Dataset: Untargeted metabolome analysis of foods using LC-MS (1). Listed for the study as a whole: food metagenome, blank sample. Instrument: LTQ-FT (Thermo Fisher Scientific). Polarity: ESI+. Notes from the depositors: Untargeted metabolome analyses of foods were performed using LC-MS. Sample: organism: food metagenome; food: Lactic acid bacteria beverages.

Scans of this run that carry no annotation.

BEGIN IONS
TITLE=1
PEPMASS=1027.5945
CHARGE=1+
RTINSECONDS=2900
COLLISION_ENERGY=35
879.5446 100
896.5160 96
1009.6113 53
652.5040 35
797.3141 21
878.6957 14
669.3638 13
673.3542 10
992.5608 10
655.4196 10
786.4094 10
780.0461 8
768.4786 8
766.3673 6
783.5457 6
751.3541 5
780.7739 4
845.3687 3
539.3494 3
740.4333 3
651.2274 3
785.6704 3
641.3870 3
1010.5872 3
521.9990 3
862.4515 3
638.4982 3
710.4059 2
END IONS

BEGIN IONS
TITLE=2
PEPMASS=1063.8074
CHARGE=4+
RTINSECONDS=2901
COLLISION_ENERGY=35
1304.8964 100
1997.1210 47
1986.2164 16
1942.5609 10
1924.7839 8
1255.9348 8
1995.4447 8
1337.1459 8
1982.8635 8
1989.9774 7
1968.4786 7
1948.4513 7
1912.4208 6
1937.4940 6
1897.9784 5
1977.0758 4
1034.8152 4
1980.6219 4
1994.5408 3
1299.0896 3
1959.7184 3
1925.3903 3
1998.5807 2
1874.8684 2
1945.4493 2
1978.6127 2
937.5734 2
1961.5983 2
END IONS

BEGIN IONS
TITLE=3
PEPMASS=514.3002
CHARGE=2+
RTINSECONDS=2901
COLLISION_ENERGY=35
448.6969 100
896.4490 48
797.4033 36
545.3321 12
669.4720 11
483.3040 8
399.2988 8
434.7779 6
439.9921 6
359.4085 5
879.5311 4
496.7332 3
231.1746 3
780.3092 3
779.4510 3
449.5222 2
358.7778 2
673.2586 2
491.1980 1
878.4554 1
END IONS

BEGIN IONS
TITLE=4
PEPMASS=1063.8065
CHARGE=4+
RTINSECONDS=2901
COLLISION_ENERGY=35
1978.3336 100
1992.4996 97
1970.8168 25
1999.0905 21
1949.1705 18
1969.1432 17
1927.2235 13
1985.6570 12
1989.7682 12
1980.9001 7
1900.3889 7
1995.7738 7
1967.4832 6
1973.9274 5
1971.8802 5
1990.8221 5
1891.9249 4
1922.6663 4
1851.8046 3
1887.1281 3
1880.0509 3
1804.3524 3
1964.1073 2
1046.1641 2
1956.9061 2
1982.4833 2
1938.5598 2
1987.9841 2
END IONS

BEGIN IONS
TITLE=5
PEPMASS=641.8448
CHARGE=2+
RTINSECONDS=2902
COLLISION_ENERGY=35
1071.6357 100
820.4626 75
707.4331 31
576.3715 28
463.2550 27
723.5576 12
983.7122 11
212.1577 8
300.2042 6
846.2935 5
560.2575 3
435.2800 3
689.4167 3
751.4965 2
235.7522 2
536.2319 2
804.6241 2
526.4899 2
534.9180 2
255.2586 2
564.4470 2
479.3173 2
772.5108 1
263.1441 1
679.2405 1
418.3622 1
577.0297 1
END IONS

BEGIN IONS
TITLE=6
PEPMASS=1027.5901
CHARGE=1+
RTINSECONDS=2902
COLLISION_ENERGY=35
896.4442 100
879.6366 72
1009.5653 52
652.4332 51
797.4993 36
878.8185 25
669.2614 15
992.4939 13
1010.5569 12
780.4483 12
988.6748 12
655.4024 11
766.6190 8
996.2468 8
466.3084 7
768.5437 7
443.4614 5
749.3766 5
483.2485 5
779.5534 5
545.5725 5
673.4586 5
556.5958 5
751.2791 4
526.9913 3
993.2900 3
637.5856 3
638.4983 3
END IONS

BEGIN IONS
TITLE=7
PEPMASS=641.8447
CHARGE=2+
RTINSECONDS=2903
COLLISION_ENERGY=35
1071.5242 100
820.4642 80
707.4605 25
463.2474 25
576.4401 20
212.0137 11
435.2657 8
723.4689 7
983.7244 6
560.4156 3
300.1595 3
418.2916 3
255.1649 3
804.5978 2
689.4532 2
536.2231 2
983.1177 2
445.2171 2
1072.5458 1
821.3437 1
750.9822 1
422.3445 1
609.2150 1
846.1434 1
END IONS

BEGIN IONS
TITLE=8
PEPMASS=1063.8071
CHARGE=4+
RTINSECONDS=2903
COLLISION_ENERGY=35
1972.2020 100
1999.2770 72
1991.9855 64
1984.6399 44
1945.9052 33
1961.8063 28
1969.3695 19
1968.2892 18
1970.1110 17
1977.1105 16
1950.2268 16
1996.7493 16
1989.8732 15
1958.1184 15
1921.4237 14
1961.1550 13
1823.2445 13
1971.2880 11
1983.1941 10
1898.5087 10
1942.2167 9
1986.1111 8
1927.4583 8
1991.0012 7
1974.7664 7
1958.7772 7
1965.4056 7
1942.8888 6
END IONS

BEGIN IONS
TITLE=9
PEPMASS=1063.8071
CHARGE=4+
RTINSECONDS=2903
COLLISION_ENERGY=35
1305.7255 100
1996.7211 10
1256.5918 9
1305.0962 4
1338.1571 4
1993.1022 4
1299.6825 4
1213.1233 2
1306.8112 2
1802.0414 2
341.2647 2
1280.8655 2
1995.3840 1
1003.6594 1
1966.4323 1
1938.5209 1
END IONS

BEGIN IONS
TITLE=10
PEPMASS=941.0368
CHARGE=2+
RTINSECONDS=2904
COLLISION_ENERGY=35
882.8858 100
826.3002 47
1151.7769 38
1440.7753 26
730.4867 18
1152.7891 16
1461.0009 15
1441.8182 15
1139.6821 12
1094.8330 12
898.5697 11
983.4890 11
731.2595 11
874.0539 11
787.4458 10
1462.1205 9
1264.8624 9
1095.8146 8
868.7784 7
1769.1746 6
817.7002 6
1874.3507 5
795.6530 5
742.4851 5
737.1525 5
441.4484 4
769.9399 4
1868.8966 4
END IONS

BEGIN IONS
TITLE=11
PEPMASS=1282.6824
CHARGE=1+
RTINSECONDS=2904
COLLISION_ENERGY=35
820.4088 100
576.4100 94
1071.6455 82
983.5093 49
609.4138 14
1082.4030 11
1264.6400 7
1053.6079 6
723.4619 5
1043.5692 5
1263.4094 4
1236.0610 4
840.9706 3
1250.0648 3
707.3083 3
1237.2887 3
843.5934 3
365.1936 3
871.5811 2
861.3984 2
772.5735 2
689.5709 2
799.6594 2
804.3979 2
1177.1802 2
958.2543 2
565.4557 2
1252.5586 2
END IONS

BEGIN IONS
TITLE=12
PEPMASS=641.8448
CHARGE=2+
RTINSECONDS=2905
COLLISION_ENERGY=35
1071.4952 100
820.5067 80
463.2324 34
576.4271 27
707.3815 22
983.5725 10
212.1839 6
435.2922 6
560.4416 4
804.5506 3
299.9309 3
723.3561 2
689.2128 2
255.1422 2
479.1033 2
582.8399 1
821.1088 1
200.9793 1
849.3748 1
632.5091 1
445.3141 1
1072.0957 1
END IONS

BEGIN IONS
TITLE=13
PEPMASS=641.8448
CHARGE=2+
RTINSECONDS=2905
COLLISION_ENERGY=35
1071.5836 100
820.4622 81
707.3521 33
576.3534 32
1072.5713 31
463.1540 28
821.4189 20
212.1459 13
983.6205 11
300.1234 7
723.4088 6
435.1339 6
708.3828 6
560.2971 6
464.2192 5
418.3137 3
984.5823 3
577.3900 3
536.1989 2
445.2194 2
689.4307 2
364.1932 2
861.4251 2
804.4498 1
200.9452 1
536.8791 1
724.2047 1
561.4868 1
END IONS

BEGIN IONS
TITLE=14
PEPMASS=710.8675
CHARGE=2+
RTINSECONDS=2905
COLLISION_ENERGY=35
620.4310 100
563.8320 28
1126.5791 20
554.9907 14
611.6739 12
606.4463 10
1013.4207 8
866.5389 5
582.5743 4
1108.6957 4
1239.6919 3
795.3784 3
507.4223 3
692.7491 2
493.1811 2
597.4788 2
547.4984 2
457.2439 2
295.2459 2
696.7530 1
526.0551 1
702.1677 1
546.4828 1
628.2964 1
664.2488 1
621.4116 1
667.3248 1
549.9852 1
END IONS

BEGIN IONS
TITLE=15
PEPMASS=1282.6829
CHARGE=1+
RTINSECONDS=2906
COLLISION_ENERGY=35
820.5234 100
576.3402 94
1071.6190 82
983.5707 70
1264.7708 11
861.3490 10
1082.6702 9
723.4786 5
609.2606 4
365.3683 4
1235.2130 4
1043.3201 4
707.5327 3
827.4431 3
1246.1130 3
689.3055 3
958.3860 3
843.5598 3
1168.5178 2
1053.2626 2
565.2625 2
528.4113 1
463.2367 1
664.7864 1
1224.4381 1
467.4138 1
929.8075 1
507.5413 1
END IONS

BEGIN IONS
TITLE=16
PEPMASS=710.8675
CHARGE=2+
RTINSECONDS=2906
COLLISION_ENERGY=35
620.5080 100
563.9648 27
1126.5538 16
611.3614 10
1127.6616 9
606.3555 7
554.8937 7
555.5446 5
582.4299 4
507.6384 4
866.4928 4
612.1268 4
1013.3002 3
795.5437 3
295.3666 3
583.1301 3
1108.6997 3
497.4479 2
597.8240 2
687.9009 2
1239.6390 2
1014.6777 2
867.4338 2
667.3830 2
754.4886 2
677.1324 2
607.1957 2
845.4792 1
END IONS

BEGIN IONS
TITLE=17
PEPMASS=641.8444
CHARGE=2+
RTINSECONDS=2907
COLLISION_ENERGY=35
1071.6023 100
820.4767 90
1072.6583 44
463.1838 35
707.3385 32
576.4523 28
821.4284 24
212.0555 12
983.5308 9
300.1008 8
984.6332 7
560.3531 7
435.1304 6
723.5212 5
577.5081 5
708.4515 5
418.2469 4
464.1876 3
536.2482 3
542.1092 2
445.2772 2
804.3510 2
417.5510 2
561.3883 1
584.7822 1
689.4951 1
479.1836 1
724.5115 1
END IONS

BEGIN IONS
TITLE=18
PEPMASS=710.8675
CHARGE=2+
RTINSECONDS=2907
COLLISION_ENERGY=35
620.3876 100
563.8481 28
1126.7153 22
555.0970 13
582.4899 8
611.4139 6
606.4323 6
866.4609 5
1013.2781 4
1013.9418 4
597.9075 3
507.2704 3
295.1284 3
621.1965 3
795.5430 2
1108.7500 2
667.4692 2
497.4417 2
564.8928 2
584.9443 2
688.0708 2
556.1899 2
603.1846 1
664.0241 1
754.4365 1
457.4937 1
964.5799 1
1239.6261 1
END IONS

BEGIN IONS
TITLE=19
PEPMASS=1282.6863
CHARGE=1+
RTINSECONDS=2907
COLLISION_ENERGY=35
576.3534 100
820.4821 94
1071.5603 81
983.5277 56
1082.4990 10
609.3961 9
1053.5084 8
723.4269 6
1264.6016 6
365.2227 5
861.4464 5
707.4258 3
827.6365 3
772.3997 2
809.4855 2
664.3442 2
843.4885 2
1168.7323 2
1043.6157 1
804.3523 1
565.3008 1
871.5577 1
END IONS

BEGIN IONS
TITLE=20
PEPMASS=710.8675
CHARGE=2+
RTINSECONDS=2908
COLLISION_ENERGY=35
620.5710 100
563.7892 23
1126.5529 18
611.6728 9
564.4182 9
555.1932 9
1013.5903 8
1127.6660 8
606.3751 6
866.5280 6
583.0508 4
582.3983 3
1014.5019 3
795.5180 3
295.1295 3
688.1384 3
1108.6434 2
507.3759 2
867.4548 2
693.1857 2
636.6860 2
667.5618 1
612.5524 1
607.0405 1
547.2537 1
621.5496 1
498.5227 1
457.2662 1
END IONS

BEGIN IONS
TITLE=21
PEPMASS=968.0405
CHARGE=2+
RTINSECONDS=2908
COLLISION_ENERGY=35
909.7604 100
1205.7524 44
853.1894 43
1913.3241 27
1494.8317 24
1148.7095 21
1206.8619 20
1514.9186 18
730.3663 17
1318.7532 14
1914.0336 13
787.4438 13
1515.9645 12
757.9863 12
1319.8470 10
1495.8558 9
699.5835 9
901.3129 8
895.7308 8
952.6660 7
900.6718 7
823.1428 7
838.9500 6
1149.9351 6
822.4493 6
758.6249 6
1088.7704 5
617.3618 5
END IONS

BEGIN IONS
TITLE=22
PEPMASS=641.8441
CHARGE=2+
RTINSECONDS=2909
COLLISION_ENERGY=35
1071.5411 100
820.4664 94
1072.5933 33
707.3078 32
463.2395 31
576.4322 20
821.5258 20
983.6228 14
708.4036 13
212.0648 11
255.0807 9
805.3636 6
577.5176 5
984.5754 5
434.9742 4
723.2651 4
464.2852 3
461.4740 3
300.2139 3
286.2580 2
689.6378 2
583.7556 2
532.4036 2
479.1606 2
536.7336 2
263.0477 2
527.4309 1
346.3198 1
END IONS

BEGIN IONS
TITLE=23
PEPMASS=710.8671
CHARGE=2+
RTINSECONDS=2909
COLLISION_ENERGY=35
620.3367 100
563.8806 29
1126.6152 20
555.1016 11
582.3359 8
1013.4810 7
606.3511 7
611.3352 7
795.4880 4
507.2751 4
1108.6073 3
866.5757 2
692.8688 2
667.3204 2
620.9789 2
612.1443 2
626.4326 2
295.2468 2
901.1172 1
644.9424 1
636.0700 1
1127.6058 1
1239.5787 1
664.0243 1
549.9502 1
916.0991 1
683.2589 1
556.2662 1
END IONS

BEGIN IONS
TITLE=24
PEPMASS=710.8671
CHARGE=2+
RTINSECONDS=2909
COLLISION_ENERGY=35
620.5656 100
563.9542 26
1127.6545 13
1126.6416 11
611.5857 11
555.1233 11
582.8918 8
1013.4528 8
606.5613 7
621.4710 4
866.4655 3
795.3513 3
867.4136 3
1014.4036 2
565.0650 2
693.1908 2
626.3854 2
1108.6602 2
667.2509 2
645.1494 2
1239.7838 2
497.4359 2
507.4132 2
754.6177 2
607.6929 1
901.4451 1
489.6840 1
500.2252 1
END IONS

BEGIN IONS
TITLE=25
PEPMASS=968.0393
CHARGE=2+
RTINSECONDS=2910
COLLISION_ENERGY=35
909.7746 100
853.1371 67
1205.7566 41
1148.6101 27
1206.8213 24
758.2042 22
1494.7531 21
1918.7465 21
730.3901 18
1149.8889 15
822.7377 14
787.4162 14
952.6496 14
1516.0305 14
1514.9545 13
1495.9062 11
1318.8080 11
900.6253 9
1924.2267 9
1185.7542 9
1193.6985 7
950.9308 6
1088.7706 6
1836.2338 6
1319.8354 6
844.3903 6
441.3441 5
895.6848 5
END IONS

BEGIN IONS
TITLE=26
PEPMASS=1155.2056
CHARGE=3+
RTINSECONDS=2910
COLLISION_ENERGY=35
1979.1688 100
1983.2416 23
1999.7865 21
1992.0969 15
1981.1097 14
1991.0021 13
1946.6141 11
1952.2975 9
1993.2362 8
1975.5935 6
1772.1687 6
1982.1049 6
1859.7560 5
1962.4254 5
1996.7426 5
1919.9792 5
1886.0792 4
1973.9933 4
1954.0013 4
1973.1599 3
1779.1300 3
1956.9148 3
1970.3597 2
1968.2909 2
1942.8215 2
1136.2896 2
1901.1105 2
1786.3429 2
END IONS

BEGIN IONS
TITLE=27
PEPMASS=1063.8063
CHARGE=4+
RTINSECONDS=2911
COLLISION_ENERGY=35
1305.0471 100
1999.3094 24
1932.5643 16
1255.9055 8
1991.2665 7
1941.0922 6
1298.8958 5
341.3694 4
1954.0920 4
1980.4427 4
1212.3793 3
1987.6317 3
1985.3718 3
1280.6838 3
1306.0029 3
1250.2104 3
1331.5624 3
1910.3163 3
1974.0643 3
1971.2374 3
1942.8679 2
1843.6615 2
1982.4984 2
1922.7518 2
1960.4711 2
1935.1158 2
1937.1886 2
1918.1659 2
END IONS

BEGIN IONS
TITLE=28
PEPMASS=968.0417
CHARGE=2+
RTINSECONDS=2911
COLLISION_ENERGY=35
909.5516 100
910.2223 80
853.2381 72
1205.7814 70
730.5100 49
1494.8474 33
1148.6895 29
1206.7087 28
1514.9042 25
787.4000 24
1495.7501 22
1318.8220 21
1515.9768 19
1149.8589 19
822.7195 18
901.1729 16
1193.6201 16
952.6533 15
757.9673 15
1914.3270 14
758.6205 13
699.6676 12
1319.9301 12
421.2240 10
1930.0695 10
742.4118 10
1088.7349 9
441.3255 8
END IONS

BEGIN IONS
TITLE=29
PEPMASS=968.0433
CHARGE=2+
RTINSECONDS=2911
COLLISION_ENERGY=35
909.5685 100
1205.6248 45
853.0508 43
1148.8477 24
822.6359 21
1494.7782 21
758.1696 21
844.4208 21
895.8024 21
1887.4407 18
1514.8639 18
931.6929 16
642.8123 14
1914.8219 13
787.5284 13
910.2480 11
892.5143 9
1875.2502 9
730.2908 9
1206.3176 9
1913.6530 9
742.4809 9
1778.8439 9
1318.5706 8
901.0695 8
1868.8568 8
748.9514 8
1194.1910 8
END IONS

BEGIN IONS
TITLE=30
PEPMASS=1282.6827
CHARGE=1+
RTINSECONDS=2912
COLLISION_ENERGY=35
576.3911 100
820.4820 82
1071.5757 46
983.5466 45
1072.6687 30
821.5822 30
577.4385 24
984.5674 22
609.4897 11
1082.4768 10
1260.7373 7
1083.6278 6
1053.5334 6
707.4633 5
1154.6180 3
1252.8208 3
1238.7537 3
1168.7739 3
861.4456 3
365.3063 3
610.2706 3
1043.5876 3
871.5017 3
1264.8694 2
1054.4778 2
723.3043 2
833.3770 2
862.6971 2
END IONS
